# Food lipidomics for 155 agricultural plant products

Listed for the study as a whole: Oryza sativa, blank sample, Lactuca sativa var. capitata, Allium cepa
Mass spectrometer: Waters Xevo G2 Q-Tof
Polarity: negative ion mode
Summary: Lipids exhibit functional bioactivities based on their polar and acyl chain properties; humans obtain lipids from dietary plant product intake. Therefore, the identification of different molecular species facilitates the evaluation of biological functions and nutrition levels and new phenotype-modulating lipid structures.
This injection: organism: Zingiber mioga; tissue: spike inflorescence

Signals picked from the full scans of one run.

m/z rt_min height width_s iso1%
101.934 10.06 2.6e2 2 -
696.474 10.06 4.2e2 2 -
197.810 10.07 8.2e2 8 -
697.489 10.08 5.2e2 4 -
319.228 10.08 3.0e2 2 -
144.881 10.08 6.3e2 2 -
669.460 10.08 3.7e2 2 -
148.053 10.08 2.6e2 2 -
672.467 10.09 6.2e2 3 -
698.489 10.09 3.3e2 3 -
199.806 10.09 3.9e2 5 -
669.442 10.10 5.8e2 3 -
322.716 10.10 5.9e2 3 -
121.040 10.12 3.1e2 3 -
299.204 10.12 8.0e2 4 -
320.713 10.12 5.8e2 2 -
1023.944 10.12 4.3e2 1 -
101.936 10.12 3.4e2 2 -
319.233 10.13 3.0e2 4 -
670.446 10.13 2.8e2 2 -
195.811 10.14 6.2e2 4 -
673.485 10.14 4.9e2 3 -
261.895 10.14 2.9e2 3 -
671.464 10.14 1.1e3 1 -
195.815 10.14 5.8e2 4 -
136.053 10.14 3.6e2 2 -
756.449 10.14 2.7e2 3 -
324.715 10.17 2.7e2 2 -
142.882 10.17 5.6e2 2 -
693.438 10.17 4.5e2 2 -
672.478 10.17 4.7e2 3 -
485.293 10.17 4.1e2 2 -
697.478 10.18 6.5e2 11 -
197.809 10.19 8.7e2 3 -
322.710 10.19 7.3e2 2 -
320.720 10.20 4.5e2 4 -
101.937 10.20 4.2e2 2 -
669.455 10.20 6.6e2 8 -
195.815 10.20 4.9e2 2 -
180.844 10.21 6.3e2 3 -
299.201 10.22 8.1e2 4 -
696.465 10.22 5.9e2 3 -
783.586 10.22 5.0e2 1 -
124.045 10.22 4.4e2 2 -
756.430 10.22 3.7e2 1 -
693.444 10.22 2.7e2 3 -
698.486 10.22 3.5e2 3 -
219.853 10.22 3.2e2 1 -
169.878 10.22 2.8e2 1 -
133.043 10.22 2.6e2 1 -
219.846 10.24 7.8e2 2 -
698.471 10.24 4.4e2 3 -
324.713 10.24 4.1e2 2 -
195.813 10.25 6.8e2 5 -
672.477 10.26 4.8e2 2 -
300.194 10.26 2.7e2 3 -
219.848 10.26 3.8e2 2 -
320.726 10.27 2.8e2 3 -
673.482 10.27 3.2e2 3 53
197.808 10.28 8.4e2 6 -
430.621 10.28 3.5e2 3 -
322.712 10.29 3.4e2 3 -
979.900 10.29 2.8e2 3 -
669.442 10.30 3.4e2 4 -
100.936 10.30 1.0e3 2 -
221.848 10.30 4.4e2 2 -
195.810 10.30 4.2e2 4 -
485.282 10.30 3.0e2 3 -
695.467 10.31 9.7e2 2 54
182.838 10.32 3.8e2 2 -
219.847 10.33 4.2e2 5 -
699.500 10.33 4.7e2 3 -
672.463 10.33 4.4e2 3 -
199.806 10.33 4.6e2 3 -
134.038 10.34 4.3e2 2 -
734.469 10.34 3.2e2 3 -
320.715 10.34 4.3e2 7 -
142.885 10.34 3.1e2 3 -
697.473 10.36 5.6e2 5 -
195.814 10.36 6.1e2 3 -
320.721 10.36 3.0e2 2 -
672.470 10.37 5.9e2 1 -
700.491 10.37 4.0e2 3 -
197.807 10.37 5.4e2 2 -
344.187 10.37 3.5e2 2 -
146.968 10.37 3.4e2 1 -
221.841 10.38 3.6e2 2 -
300.207 10.38 3.2e2 2 -
697.487 10.38 7.3e2 3 -
199.806 10.38 3.2e2 3 -
127.055 10.38 3.2e2 2 -
101.934 10.38 2.8e2 4 -
219.849 10.39 2.9e2 5 -
673.474 10.40 5.0e2 4 -
136.055 10.40 2.7e2 2 -
144.882 10.41 5.6e2 2 -
299.200 10.42 9.2e2 3 -
221.844 10.43 7.3e2 1 -
672.468 10.44 7.7e2 3 -
219.844 10.44 6.4e2 4 -
142.886 10.44 5.3e2 3 -
699.491 10.45 5.7e2 3 -
146.970 10.45 2.8e2 5 -
109.041 10.47 1.1e3 6 -
322.717 10.47 4.7e2 5 -
176.843 10.48 1.1e3 1 -
187.944 10.48 3.3e2 3 -
137.033 10.48 4.3e2 3 -
142.882 10.49 5.6e2 3 -
669.453 10.49 5.1e2 4 65
699.505 10.49 3.6e2 2 -
106.043 10.49 3.4e2 1 -
148.053 10.50 3.0e2 4 -
693.452 10.50 2.7e2 2 -
697.481 10.51 5.5e2 2 -
109.038 10.52 1.1e3 1 -
672.465 10.52 6.1e2 2 -
199.808 10.52 3.8e2 5 -
197.808 10.52 7.5e2 7 -
195.809 10.52 6.5e2 3 -
322.708 10.52 6.2e2 2 -
219.847 10.52 5.1e2 4 -
221.845 10.52 3.1e2 2 -
299.199 10.53 9.7e2 6 -
144.882 10.53 8.2e2 6 -
135.041 10.53 3.1e2 2 -
670.455 10.54 4.8e2 2 -
142.881 10.54 2.7e2 3 -
320.721 10.55 4.5e2 2 -
695.467 10.56 9.4e2 2 -
146.969 10.56 3.9e2 2 -
187.941 10.57 5.6e2 1 -
109.039 10.57 8.9e2 5 -
697.486 10.57 7.4e2 5 -
320.714 10.59 6.4e2 2 -
695.473 10.60 7.4e2 3 -
109.042 10.61 1.0e3 1 -
698.491 10.61 5.2e2 2 -
142.884 10.62 4.6e2 4 -
322.715 10.62 5.6e2 3 -
144.883 10.63 5.6e2 6 -
199.803 10.63 3.6e2 8 -
197.810 10.63 7.0e2 3 -
696.468 10.63 4.9e2 5 -
106.041 10.63 3.7e2 1 -
187.943 10.63 3.3e2 2 -
162.842 10.64 4.5e2 2 -
101.932 10.64 3.3e2 2 -
693.450 10.64 4.0e2 1 -
669.446 10.65 3.7e2 3 -
299.206 10.66 8.2e2 6 -
672.468 10.66 5.0e2 2 -
322.712 10.66 4.9e2 3 -
221.847 10.68 4.6e2 2 -
322.717 10.68 4.5e2 4 -
109.039 10.68 1.1e3 2 -
695.465 10.68 1.0e3 7 -
231.941 10.68 2.7e2 2 -
144.881 10.70 5.7e2 2 -
669.463 10.70 4.7e2 3 -
124.052 10.71 3.3e2 2 -
146.961 10.72 3.2e2 2 -
672.479 10.72 4.4e2 4 -
219.846 10.73 5.3e2 10 -
695.461 10.73 9.3e2 3 57
320.721 10.73 4.4e2 2 -
123.054 10.73 4.1e2 2 -
109.040 10.74 8.0e2 2 -
142.881 10.74 4.2e2 3 -
201.959 10.74 4.4e2 1 -
320.716 10.75 4.3e2 4 -
106.040 10.75 3.4e2 2 -
135.042 10.76 3.4e2 2 -
672.464 10.77 7.1e2 4 -
180.842 10.77 1.0e3 2 -
195.812 10.77 5.9e2 12 -
204.940 10.77 2.9e2 2 -
669.446 10.78 4.2e2 2 -
670.458 10.78 3.1e2 1 -
485.272 10.78 2.8e2 2 -
221.845 10.78 4.7e2 2 -
199.803 10.78 3.6e2 4 -
139.009 10.78 3.5e2 3 -
1261.056 10.78 2.7e2 2 -
109.042 10.78 7.1e2 2 -
753.419 10.78 3.0e2 2 -
159.893 10.79 3.6e2 2 -
673.481 10.79 7.0e2 2 -
146.969 10.80 3.2e2 2 -
127.053 10.81 5.5e2 2 -
120.056 10.81 4.2e2 2 -
1260.060 10.82 5.1e2 4 -
109.044 10.84 6.1e2 1 -
142.883 10.84 3.9e2 2 -
693.457 10.85 3.5e2 4 -
672.474 10.85 6.7e2 4 -
221.846 10.85 4.7e2 1 -
177.861 10.85 4.1e2 3 -
699.495 10.85 3.8e2 3 -
199.808 10.85 3.6e2 3 -
322.716 10.85 3.1e2 2 -
134.038 10.85 2.7e2 2 -
324.716 10.85 2.6e2 7 -
669.453 10.86 3.5e2 4 -
1261.057 10.87 3.8e2 4 -
159.973 10.88 3.2e2 2 -
195.811 10.88 5.1e2 3 -
124.056 10.88 4.3e2 2 -
219.843 10.88 4.0e2 2 -
166.063 10.89 2.8e2 2 -
697.477 10.89 6.8e2 5 -
320.717 10.89 5.4e2 10 -
197.810 10.90 8.2e2 1 -
673.475 10.90 3.6e2 3 -
199.803 10.90 3.4e2 5 -
144.881 10.90 6.0e2 3 -
245.945 10.90 4.7e2 1 -
187.943 10.90 4.5e2 3 -
695.469 10.91 9.1e2 12 -
318.718 10.91 3.6e2 1 -
299.203 10.91 1.1e3 7 -
101.935 10.91 2.8e2 2 -
109.043 10.92 5.8e2 3 -
669.440 10.92 4.2e2 2 -
109.040 10.92 1.1e3 10 -
696.470 10.92 5.0e2 4 -
322.721 10.92 3.1e2 2 -
136.052 10.93 3.0e2 2 -
322.714 10.94 4.7e2 2 -
106.041 10.94 3.1e2 3 -
698.483 10.94 2.7e2 5 -
122.037 10.96 2.7e2 2 -
121.041 10.96 2.7e2 3 -
693.448 10.97 2.8e2 1 -
697.481 10.98 5.5e2 3 -
142.882 10.98 5.1e2 3 -
318.721 10.98 3.5e2 2 44
127.051 10.98 2.6e2 2 -
669.445 10.98 7.2e2 2 -
672.465 10.98 4.0e2 5 -
134.036 10.98 3.5e2 3 -
195.812 10.99 5.1e2 6 -
123.056 10.99 2.9e2 1 -
199.807 10.99 3.7e2 3 -
696.476 11.00 3.1e2 7 -
698.487 11.00 4.1e2 2 -
221.844 11.00 5.3e2 2 -
669.454 11.00 3.4e2 2 -
299.202 11.01 1.0e3 6 -
109.043 11.02 7.9e2 3 -
699.496 11.02 4.3e2 2 -
187.943 11.02 3.3e2 2 -
219.850 11.02 3.1e2 3 -
673.478 11.02 3.0e2 5 -
238.867 11.03 3.2e2 1 -
300.205 11.03 4.0e2 2 -
693.455 11.03 3.8e2 4 -
322.717 11.05 4.7e2 5 -
219.846 11.05 5.5e2 4 -
134.036 11.06 2.7e2 1 -
672.466 11.08 8.0e2 3 -
142.879 11.08 5.2e2 3 -
221.840 11.09 6.7e2 2 -
320.716 11.09 6.5e2 2 -
159.978 11.09 5.5e2 2 -
142.883 11.10 4.6e2 2 -
322.710 11.10 3.0e2 2 -
146.967 11.11 4.2e2 2 -
700.498 11.12 5.0e2 1 -
136.050 11.12 2.8e2 2 -
195.813 11.12 6.0e2 2 -
485.286 11.12 3.0e2 3 -
109.039 11.13 5.4e2 2 -
322.718 11.13 4.3e2 2 -
187.945 11.13 4.1e2 2 -
219.847 11.13 3.4e2 2 -
758.463 11.13 2.9e2 4 -
144.884 11.13 7.1e2 2 -
139.006 11.14 3.3e2 5 -
739.445 11.14 2.7e2 3 -
672.472 11.15 4.1e2 3 -
299.199 11.15 9.1e2 3 -
320.710 11.15 3.6e2 3 -
162.896 11.15 2.8e2 3 -
320.722 11.16 4.9e2 1 -
697.477 11.16 4.3e2 2 -
671.468 11.16 1.1e3 7 -
144.882 11.16 6.3e2 2 -
669.452 11.16 4.7e2 5 -
695.467 11.16 4.2e2 2 -
219.846 11.18 6.7e2 4 -
673.488 11.18 2.9e2 2 -
199.806 11.19 4.0e2 2 -
696.478 11.19 5.3e2 3 -
756.442 11.19 3.9e2 2 -
106.040 11.20 4.7e2 1 -
221.839 11.20 3.1e2 2 -
299.202 11.22 8.3e2 4 -
673.481 11.22 6.0e2 2 -
144.929 11.22 3.6e2 2 -
695.464 11.22 8.7e2 5 -
322.718 11.22 4.8e2 2 -
699.493 11.22 3.4e2 1 -
187.945 11.22 3.2e2 2 -
219.844 11.23 5.1e2 2 -
146.966 11.23 3.8e2 2 -
697.479 11.23 5.5e2 11 -
120.053 11.23 4.0e2 1 -
195.815 11.24 1.1e3 2 -
110.038 11.25 4.1e2 1 -
199.801 11.25 3.4e2 3 -
144.881 11.25 9.7e2 2 -
672.459 11.25 4.9e2 3 -
130.042 11.25 3.2e2 1 -
123.054 11.26 3.4e2 1 -
199.807 11.26 2.7e2 5 -
299.206 11.26 7.2e2 2 -
673.465 11.27 3.9e2 1 -
139.050 11.28 4.2e2 2 -
673.477 11.29 4.8e2 1 38
144.880 11.29 3.2e2 2 -
695.460 11.30 9.0e2 3 -
221.847 11.30 3.5e2 5 -
1260.035 11.30 5.5e2 3 46
320.713 11.31 3.9e2 3 -
699.504 11.31 2.7e2 2 -
255.828 11.32 3.5e2 3 -
673.484 11.32 3.4e2 2 -
195.812 11.33 5.4e2 6 -
322.717 11.33 3.6e2 3 -
146.967 11.33 3.5e2 3 -
320.720 11.34 6.2e2 2 -
144.884 11.34 4.3e2 4 -
243.900 11.35 3.9e2 2 -
696.463 11.35 7.0e2 5 -
109.045 11.35 7.6e2 2 -
324.715 11.35 6.1e2 2 -
758.454 11.36 2.8e2 3 -
734.453 11.37 3.8e2 1 -
673.483 11.38 4.2e2 2 -
693.453 11.38 2.7e2 2 -
669.443 11.39 3.4e2 2 -
698.487 11.39 3.0e2 1 -
320.714 11.39 2.9e2 2 -
106.039 11.40 3.0e2 2 -
138.020 11.40 2.8e2 4 -
106.042 11.41 4.8e2 1 -
300.203 11.41 3.9e2 1 -
121.041 11.41 3.3e2 2 -
802.555 11.41 2.7e2 2 -
672.468 11.41 6.6e2 3 -
119.946 11.42 4.7e2 2 -
485.287 11.42 3.5e2 2 -
136.052 11.42 3.1e2 2 -
257.819 11.42 2.6e2 2 -
142.883 11.43 4.5e2 7 -
699.496 11.43 3.9e2 3 -
142.877 11.43 4.4e2 1 -
144.881 11.44 4.6e2 5 -
101.935 11.46 5.3e2 2 -
219.843 11.46 3.6e2 4 -
231.928 11.47 2.9e2 2 -
672.468 11.48 5.3e2 2 -
696.467 11.48 7.0e2 3 -
697.476 11.48 5.1e2 5 -
673.497 11.48 2.9e2 2 -
695.466 11.49 9.3e2 7 -
123.058 11.49 3.3e2 2 -
144.882 11.49 8.5e2 3 -
485.278 11.49 4.0e2 1 -
201.958 11.50 2.8e2 1 -
195.812 11.51 5.3e2 5 -
669.455 11.51 4.1e2 2 -
123.057 11.55 3.6e2 2 -
106.043 11.55 4.8e2 2 -
109.041 11.55 9.6e2 11 -
136.048 11.55 3.0e2 1 -
101.930 11.56 5.0e2 2 -
142.880 11.56 2.9e2 2 -
322.715 11.57 5.1e2 6 -
219.848 11.57 4.4e2 2 -
199.805 11.57 3.9e2 1 -
299.202 11.57 6.2e2 4 -
672.460 11.57 6.0e2 2 -
159.977 11.57 5.4e2 2 -
670.452 11.58 5.6e2 2 -
144.879 11.58 3.7e2 1 -
195.808 11.58 5.8e2 2 -
695.470 11.60 1.0e3 4 -
673.479 11.60 8.9e2 2 -
697.480 11.60 5.3e2 2 56
286.760 11.60 2.7e2 1 -
148.054 11.60 3.8e2 2 -
219.843 11.61 4.3e2 2 -
696.479 11.62 3.7e2 5 -
182.837 11.62 2.9e2 2 -
158.892 11.63 3.8e2 1 -
187.942 11.63 3.8e2 3 -
697.492 11.63 7.4e2 3 -
756.440 11.63 2.8e2 1 -
